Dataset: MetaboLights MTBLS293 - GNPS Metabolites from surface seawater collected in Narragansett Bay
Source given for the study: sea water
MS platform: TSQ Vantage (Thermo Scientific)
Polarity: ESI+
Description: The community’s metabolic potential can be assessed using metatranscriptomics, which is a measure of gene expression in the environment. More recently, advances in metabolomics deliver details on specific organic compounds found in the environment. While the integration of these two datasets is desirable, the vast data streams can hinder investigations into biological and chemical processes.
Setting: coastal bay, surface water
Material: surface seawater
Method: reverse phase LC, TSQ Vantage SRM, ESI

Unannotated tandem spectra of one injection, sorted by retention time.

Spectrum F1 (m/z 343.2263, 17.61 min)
135.1481,3
151.0964,4
155.0882,3
163.1035,4
167.1968,3
197.2339,3
199.2543,3
210.2368,3
212.9571,3
217.0586,15
225.1584,6
226.1312,7
227.1698,3
229.0176,3
235.1907,15
253.1043,18
262.1285,5
263.0845,6
264.2276,5
271.3348,3
285.1897,6
289.0954,7
291.3426,4
300.1188,6
309.0924,14
313.1763,16
317.1407,3
327.1435,100

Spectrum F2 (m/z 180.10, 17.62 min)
152.0152,100
164.9481,10

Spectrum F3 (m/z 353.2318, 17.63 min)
106.9315,4
141.1319,10
161.0514,4
174.9281,5
179.8137,3
182.8428,3
184.9086,5
233.1053,6
235.1293,6
238.2424,12
262.3210,4
264.7354,6
272.1324,3
289.0923,3
293.1243,11
298.9329,8
300.2336,6
301.3495,4
307.1193,26
308.1966,6
309.2104,10
311.1060,7
317.2344,33
321.2343,9
329.9071,3
335.1991,100
336.3245,13
343.9860,7

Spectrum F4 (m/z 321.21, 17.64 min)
131.0494,5
145.0650,15
147.1187,2
149.1062,4
155.9178,3
169.0566,3
173.0539,3
183.0062,3
185.0480,7
187.2102,13
201.1780,18
211.0480,38
229.1237,100
231.2151,2
243.1510,2
247.1518,4
248.0652,2
261.0936,4
275.2029,5
277.1210,3
285.1073,7
303.1400,38
304.1054,3

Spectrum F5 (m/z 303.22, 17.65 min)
169.0419,2
187.0470,3
211.0126,3
238.8961,6
259.0876,15
261.1864,3
261.9001,3
267.0504,20
284.9271,100
294.0540,3

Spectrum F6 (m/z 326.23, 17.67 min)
171.1277,3
198.1725,3
201.2166,5
209.0165,5
212.1740,8
217.1342,4
220.1818,3
225.1321,5
233.0042,4
237.0922,54
245.1528,6
255.1046,61
264.2734,4
265.1723,3
266.2264,17
267.1759,4
269.1220,5
270.2579,24
272.2335,3
273.0725,61
280.1808,4
284.0934,6
290.2348,11
291.0879,100
293.8912,5
308.2513,43
309.1631,2
317.2553,4

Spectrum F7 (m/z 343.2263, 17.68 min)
147.0034,3
169.0830,4
171.0799,5
195.1381,4
197.1454,4
199.0918,3
211.0809,14
213.0939,11
219.1330,4
223.1335,5
225.0809,4
227.0750,5
229.1735,8
231.1267,13
233.1403,4
237.1364,5
239.0810,3
245.1783,3
255.0879,16
263.2006,5
265.2003,6
269.0973,5
273.0847,5
279.1583,6
289.1240,14
297.1807,5
307.1372,29
325.2132,100

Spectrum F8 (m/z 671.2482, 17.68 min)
277.1773,20
309.2578,17
335.2839,18
380.9011,22
403.3783,15
406.3532,57
434.3342,14
445.1347,27
493.5137,25
507.8421,20
509.0615,100
510.2452,21
515.2237,31
550.2537,22
556.9503,18
573.2253,19
578.9907,31
584.6592,28
596.2067,15
606.9720,44
611.2634,37
624.9010,82
627.1205,37
633.4694,30
635.0335,20
651.9792,32
653.0195,79
653.6815,22

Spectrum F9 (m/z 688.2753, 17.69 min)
211.1004,32
251.7885,15
298.9222,48
305.2031,15
316.9373,47
320.9928,14
332.0460,14
334.0035,25
337.1160,21
369.1288,12
370.1698,23
455.2404,23
474.2880,12
481.2312,22
527.5048,16
567.4060,31
572.3250,20
579.4503,48
614.4600,11
626.1299,46
644.4279,32
651.3420,38
652.3212,27
653.2355,69
669.5622,59
670.2651,100
670.8338,90
671.4480,40

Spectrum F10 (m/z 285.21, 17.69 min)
109.0130,5
122.9996,3
125.8578,3
157.0765,4
160.9136,2
184.9464,3
210.9978,4
215.1253,3
223.1649,4
225.2367,7
230.9360,6
240.2436,3
249.1973,18
267.0059,100

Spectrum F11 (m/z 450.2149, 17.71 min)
135.0722,20
202.8420,25
240.1021,21
254.0948,82
260.3217,21
289.2926,32
299.0213,50
303.1507,38
309.1725,35
333.1059,54
335.1548,30
341.2392,17
352.0614,66
367.0154,23
369.8650,100
381.2579,20
387.3851,18
397.1310,18
399.3335,25
404.9187,43
413.1525,24
414.0510,21
415.0559,68
419.2470,39
423.4004,29
431.0622,71
432.4965,72
441.5100,61

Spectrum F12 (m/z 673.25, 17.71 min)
191.2243,5
282.8823,3
297.1529,27
299.0236,21
299.7529,5
315.2578,33
317.3299,7
327.1386,25
341.0755,3
357.0364,39
359.0617,62
371.2279,24
377.1808,7
385.0942,100
415.4753,4
469.5485,5
475.3094,4
491.5808,4
510.2450,17
535.9382,5
536.4454,6
542.2481,3
600.7888,5
627.1594,7
629.0889,7
637.1764,4
655.0670,37
659.3188,4

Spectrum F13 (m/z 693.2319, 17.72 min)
339.1454,61
340.9694,46
375.0959,12
383.4644,5
423.2598,8
425.1485,7
431.0491,3
441.3564,4
449.0768,3
459.0659,6
465.0093,5
469.2014,8
485.2827,5
493.0875,4
502.9739,13
529.1962,7
543.3793,3
547.0922,24
564.6913,6
565.2379,22
582.9111,22
589.5760,6
601.1768,39
629.1771,3
639.3159,7
657.0966,100
657.6320,8
675.1517,35

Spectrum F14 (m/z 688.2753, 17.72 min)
233.1194,6
282.2986,10
301.2201,12
317.1681,11
321.1930,6
353.3698,16
371.0918,26
395.0320,8
411.2825,10
463.2964,13
492.3946,19
520.1136,9
525.5986,10
527.0428,6
537.3422,10
554.3100,9
561.1083,12
576.2040,7
577.8702,7
579.1257,6
597.3044,32
616.8675,8
645.5767,14
653.5009,10
657.1107,33
671.0795,100
671.8588,10
679.2706,35

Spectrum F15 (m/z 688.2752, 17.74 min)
238.2420,10
240.9890,9
248.8486,9
282.0067,9
299.1337,24
337.0807,10
355.0672,21
377.3251,19
398.2044,13
419.2415,8
499.3178,8
500.0993,12
534.2249,9
546.4140,16
553.8273,12
561.5097,10
579.3337,18
590.2219,8
597.0438,9
597.9893,8
599.2656,8
653.3485,18
657.7049,8
669.3515,11
671.1967,100
672.1399,40
672.8452,9
673.4572,37

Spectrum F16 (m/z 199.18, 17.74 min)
67.0343,4
68.8966,5
81.0258,7
83.0807,8
92.9997,3
93.9905,7
95.0545,4
96.0543,8
97.0745,7
98.0013,6
108.0665,6
112.0115,5
114.0667,4
122.0173,6
125.9000,3
128.9707,4
139.1178,7
143.0243,11
148.9692,3
153.1330,6
155.0818,3
157.0466,22
157.9298,100
163.0835,6
166.9914,9
171.1079,24
181.0165,94
186.7747,7

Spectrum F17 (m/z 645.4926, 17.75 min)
229.1805,3
316.9793,2
344.2253,2
397.2030,3
442.2903,4
490.5761,3
528.4467,4
600.9750,2
610.2202,13
628.2487,100
629.1252,15

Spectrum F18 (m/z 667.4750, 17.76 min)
463.3401,22
465.3843,3
489.4814,2
553.4661,7
613.4593,3
631.3940,16
649.4858,100
650.4887,9

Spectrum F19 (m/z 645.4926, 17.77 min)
305.3618,4
306.7422,3
321.1695,2
381.2100,2
411.1984,2
418.9175,4
448.0169,4
450.8895,4
485.3397,2
499.1527,3
517.0143,2
549.2678,7
581.0818,3
588.9169,2
597.3082,3
601.0844,7
611.3443,26
626.9734,3
629.2013,100
630.2773,12
638.2324,3

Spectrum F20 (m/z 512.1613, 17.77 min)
197.2348,11
209.0438,4
233.2547,5
234.1233,100
266.2147,5
274.8119,18
279.1143,11
319.6537,11
355.3157,13
361.2368,9
382.0388,5
384.9552,3
399.4448,5
407.1234,8
416.9996,12
426.2863,8
427.1108,8
433.2837,6
449.1500,12
454.0773,39
459.2273,12
465.0440,4
466.1945,7
470.0721,11
471.0806,39
480.3004,13
484.5002,7
492.9977,6

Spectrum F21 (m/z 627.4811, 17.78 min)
349.2490,4
405.1983,5
423.1581,13
441.1175,13
449.2231,7
519.1652,7
529.5806,3
537.3196,14
547.3088,3
555.1170,22
573.2839,28
591.1989,43
609.2274,100
609.7834,4

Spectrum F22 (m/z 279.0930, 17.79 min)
201.0435,100
202.0864,10
219.0479,2

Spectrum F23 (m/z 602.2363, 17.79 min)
174.8616,3
209.1079,8
278.9886,7
289.3569,6
309.0033,2
324.1882,11
349.2025,5
357.0876,3
392.6968,3
403.4624,10
414.4248,3
444.3726,4
471.2894,2
478.2811,2
486.0023,5
509.3936,4
513.7822,3
556.7493,17
557.5468,6
558.2797,7
566.2399,17
567.1453,13
569.3835,3
582.4909,8
583.5372,14
584.3931,13
585.1592,100
593.3981,6

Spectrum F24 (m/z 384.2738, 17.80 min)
170.9581,5
172.1337,5
186.9875,6
201.0042,3
205.0511,5
215.1341,5
235.1382,5
243.1185,3
251.0574,8
257.0891,6
267.1945,9
272.2559,4
277.1959,10
281.1112,9
295.1143,7
298.8569,7
313.1976,25
317.0857,100
320.3842,7
321.2574,5
328.1671,6
330.3382,3
331.1336,38
344.8214,8
349.1800,14
361.1831,16
366.0863,22
375.2520,4

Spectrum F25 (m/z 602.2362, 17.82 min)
178.9250,3
219.0006,4
276.9125,4
278.9239,19
325.1033,13
350.2528,3
366.9064,4
368.3821,4
451.0222,3
468.9328,6
470.3870,3
472.9838,3
477.1725,8
505.7162,5
508.9969,4
511.5223,4
523.2181,4
525.7028,3
527.2810,19
557.3135,7
557.8792,7
559.3910,4
566.8951,4
567.4109,5
584.4170,6
585.1676,100
586.1424,26
593.6606,13

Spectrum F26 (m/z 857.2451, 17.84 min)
301.3500,20
355.1644,13
447.2032,10
471.0168,12
479.2553,8
511.3408,8
542.8333,2
551.0373,13
578.9325,100
653.5338,11
700.3832,4
714.2908,6
774.9130,32
781.5289,7
793.5834,2
810.7386,43
838.0085,38
839.0386,53

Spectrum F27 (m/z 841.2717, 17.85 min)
563.1089,44
564.0627,100

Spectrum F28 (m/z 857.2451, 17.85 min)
279.0196,40
290.2820,9
347.1667,3
357.0583,38
359.2927,6
426.8650,7
428.0833,4
523.0923,25
526.0571,27
566.6342,10
579.1030,45
579.8890,100
598.0332,12
626.2500,3
636.3572,30
641.2841,15
719.1711,19
726.2969,44
733.3704,12
839.4584,5
839.9928,16

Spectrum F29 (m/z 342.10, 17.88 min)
117.0578,8
119.1069,8
121.1401,7
149.0971,5
157.1239,6
199.2482,5
203.1767,6
210.8139,5
212.8020,8
224.1706,9
249.0815,8
266.7265,10
274.0512,7
277.2099,18
279.2799,11
282.2469,11
284.2838,8
286.8679,6
294.3418,6
299.0759,5
300.3224,11
301.1862,23
305.1132,21
306.2622,29
315.2643,49
323.2910,53
324.1416,100
333.1595,88

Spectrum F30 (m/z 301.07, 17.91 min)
129.1268,4
145.0455,5
171.9154,9
174.1266,4
177.0534,4
183.0347,6
187.2379,4
197.9740,10
200.2368,6
211.0338,4
212.0799,8
216.2365,6
222.2121,4
227.0294,11
229.1747,7
230.2636,4
232.1409,4
239.2366,6
240.2357,19
245.1122,5
254.2207,15
255.1893,6
257.1392,8
264.1312,54
265.1817,17
269.0587,6
282.1958,100
283.0634,51

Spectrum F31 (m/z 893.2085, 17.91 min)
615.0604,100
616.0157,32
631.6496,2

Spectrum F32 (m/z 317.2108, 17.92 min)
138.9957,8
161.1478,3
169.1589,4
171.0868,5
173.1166,3
183.0535,3
185.0426,5
187.0472,3
189.1059,4
197.0558,5
199.0563,4
201.0269,3
203.0569,5
205.1694,5
211.0078,3
215.0122,5
221.0443,3
225.1299,4
229.0297,9
239.1330,3
243.2287,4
245.1946,4
247.2155,4
253.1447,5
263.1254,13
271.1504,4
281.1243,31
299.1124,100

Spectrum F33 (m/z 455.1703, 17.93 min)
184.9602,9
215.2640,4
219.9749,3
233.1566,6
259.2092,18
279.2132,5
284.1402,3
299.1993,4
313.1753,8
317.1469,5
339.2149,3
357.1454,100
359.0588,3
373.1371,34
374.2112,15
375.1851,47
376.9306,3
380.3901,5
381.4581,6
391.2549,9
392.1164,6
393.3507,3
408.8765,8
412.2998,4
418.1629,3
419.2183,20
436.4730,7
437.1125,10

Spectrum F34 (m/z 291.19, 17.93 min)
94.9584,3
111.0335,4
134.9881,5
150.9419,12
161.1776,3
163.1453,3
179.0821,9
181.1290,4
189.0202,11
197.0831,100
207.0826,50
213.2722,2
217.0388,5
231.1206,2
235.1012,3
237.0291,2
255.1342,6
259.1054,3
273.1442,22

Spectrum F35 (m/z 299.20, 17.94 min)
130.9870,5
143.0057,4
156.9989,7
159.1404,4
171.0609,9
183.0444,7
185.0773,12
194.9989,4
197.0425,11
199.0500,18
201.0562,4
203.1127,4
207.0017,5
211.0521,11
213.0627,4
215.1018,6
221.1479,15
225.0643,9
227.1688,5
229.1465,18
235.2187,5
237.0856,10
239.1364,21
253.1678,22
257.1438,8
263.1280,46
271.1637,8
281.1319,100

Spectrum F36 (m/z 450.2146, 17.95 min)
171.1148,8
254.2512,20
280.1906,32
300.3154,42
301.0103,12
313.1446,7
317.6941,22
334.2394,8
335.2517,8
335.9841,29
347.1680,10
351.2523,7
352.8058,100
367.2240,20
368.2542,10
370.9995,40
373.1176,12
383.2271,11
387.4365,19
393.3614,10
405.1639,45
415.1850,58
415.9301,8
417.8861,9
419.1505,11
423.3423,9
433.0952,75
440.2623,12

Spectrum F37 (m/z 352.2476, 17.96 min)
175.1749,2
185.1666,2
213.0548,3
215.1814,6
225.2360,3
238.2070,4
239.1417,3
253.1578,4
263.1384,3
273.1317,3
279.0467,57
281.0929,7
282.3162,4
289.2793,3
293.3651,2
299.2404,52
307.3387,5
317.1113,33
333.7581,9
334.8533,100
342.6708,2

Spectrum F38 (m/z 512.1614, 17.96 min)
147.0023,7
160.8149,6
192.0863,10
226.0978,6
250.3163,7
279.0065,6
307.1472,11
320.1956,10
332.1924,17
349.3239,13
373.2466,9
399.2008,31
413.8428,29
417.1416,15
427.3858,12
431.3853,36
434.0859,7
445.4059,18
451.2379,19
467.1292,21
470.9954,25
472.1541,100
474.5024,8
475.2844,20
480.5347,7
485.1075,8
495.3836,50
504.2092,27

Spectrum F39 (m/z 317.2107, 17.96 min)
129.9538,2
139.0350,5
139.9845,7
169.0452,3
170.0672,3
171.9940,2
184.1202,4
186.2113,3
190.0990,4
195.9973,4
200.1869,2
204.0835,3
205.1185,3
206.0973,4
210.1023,2
212.1535,4
213.0757,3
216.0221,5
226.1239,4
230.1129,5
240.2017,4
246.2457,4
248.0773,3
254.1712,4
264.1833,18
272.1665,3
282.1196,36
300.1859,100

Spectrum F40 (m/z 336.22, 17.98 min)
149.8439,2
209.9030,2
240.2166,3
242.1910,3
254.1787,2
264.0782,8
276.2068,2
282.0974,11
291.1882,5
300.1214,45
300.9265,2
317.2311,2
318.0997,100
319.2963,4

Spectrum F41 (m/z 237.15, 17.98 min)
107.0729,3
109.0296,2
121.0540,2
123.0924,3
134.9880,4
138.9940,3
141.1159,3
149.1091,3
153.0466,2
156.8947,6
159.0193,5
173.0205,8
175.0856,4
177.1194,6
179.2067,5
181.0282,3
183.1112,35
190.9422,4
195.0638,43
195.9530,3
201.0686,48
209.0555,3
216.2310,2
219.0797,100

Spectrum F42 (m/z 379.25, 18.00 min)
160.9469,3
181.0709,3
185.1021,3
197.0582,2
199.1316,2
201.1673,4
203.1443,2
207.2334,3
215.1660,3
219.0637,3
239.2621,3
241.0445,2
265.0868,2
267.0922,3
279.2265,6
283.0399,3
285.2284,6
287.2059,2
289.2473,5
303.2994,2
307.1548,16
315.1209,2
325.2014,44
343.1297,52
360.2803,5
361.0609,100

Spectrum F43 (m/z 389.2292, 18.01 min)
181.0704,7
231.1491,5
259.0735,29
261.0504,4
273.2873,6
291.0831,3
301.2663,3
313.2057,25
319.1219,6
331.1865,26
339.1486,15
343.3378,2
353.2387,7
357.1831,42
359.2497,35
371.2370,100

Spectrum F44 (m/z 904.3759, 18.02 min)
343.2649,52
376.1539,32
492.9908,53
513.7202,54
574.3118,52
585.7168,55
650.4529,46
679.1320,17
712.8112,100
791.5380,21
806.3679,25
814.0834,7
828.2189,22
840.9335,50
872.2338,63
891.4482,26

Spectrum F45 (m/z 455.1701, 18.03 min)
251.1898,7
260.1369,19
281.0782,8
284.1118,10
309.2737,15
310.0935,5
311.3151,8
346.1688,6
349.1644,7
357.2788,18
358.2100,100
369.4069,9
373.3155,9
374.3586,25
375.4042,14
376.2915,33
378.1598,5
383.3504,6
392.3680,16
393.1599,8
409.8226,7
420.9195,12
423.3077,7
426.0689,7
437.2914,37
438.0121,16
438.7484,7
439.3175,6

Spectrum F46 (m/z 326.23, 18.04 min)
255.1730,7
269.3178,5
270.0611,4
273.2027,72
291.1129,100
308.0901,10

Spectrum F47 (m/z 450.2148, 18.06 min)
179.1548,8
227.1850,15
239.1836,9
254.0841,62
257.0168,8
279.2456,11
299.2334,41
317.1292,75
334.0668,20
335.1548,73
351.9429,86
353.1166,59
357.1323,9
368.9421,23
369.9021,100
384.1107,19
405.4066,9
411.0125,9
413.1875,31
414.1127,20
415.1791,47
417.2935,16
418.0797,8
429.7413,14
431.1752,48
432.2773,22
433.0984,74
441.1544,16

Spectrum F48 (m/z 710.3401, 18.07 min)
208.9328,11
211.0159,16
213.1190,12
255.1291,4
256.9564,6
275.1155,7
289.1667,3
295.2314,16
306.7793,12
325.3612,73
329.2401,18
342.7909,5
343.3320,54
360.8792,7
376.2750,8
473.2885,10
563.0717,44
611.5331,13
642.9841,40
651.6491,28
652.3285,17
656.6196,13
660.4807,21
673.0816,10
674.3190,100
675.3749,13
691.9648,51
692.4832,50

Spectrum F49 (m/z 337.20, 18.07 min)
157.0220,2
161.1335,4
175.0569,4
198.9375,4
209.1200,3
217.0769,3
227.0785,7
245.0861,9
263.1857,4
267.0771,4
283.1403,11
301.1561,28
305.2528,2
319.1074,100

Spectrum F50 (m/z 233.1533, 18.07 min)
68.9245,3
84.9426,3
95.0068,3
105.0465,4
107.0800,4
109.0052,3
118.9823,3
120.9395,46
131.1058,8
133.0097,3
134.9747,4
145.0857,15
147.0618,4
149.0241,59
159.0528,100
169.1280,3
173.1254,8
175.1303,3
177.0629,9
182.0913,3
187.0488,9
189.0901,21
190.9920,12
197.1745,5
200.0259,5
205.0495,3
215.1363,92
218.1373,3

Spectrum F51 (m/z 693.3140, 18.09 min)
267.3107,13
290.3240,11
328.9826,14
339.2227,100
410.2861,16
411.2539,10
414.2544,13
417.2672,17
437.0373,15
450.3073,17
459.2343,12
497.1788,20
547.4916,24
549.1542,31
565.0170,36
573.9011,19
582.8503,17
601.0602,26
606.8690,11
612.9748,23
629.2116,9
636.0048,9
639.2225,37
657.2279,91
663.0920,18
674.6495,30
675.3467,57
690.8384,11
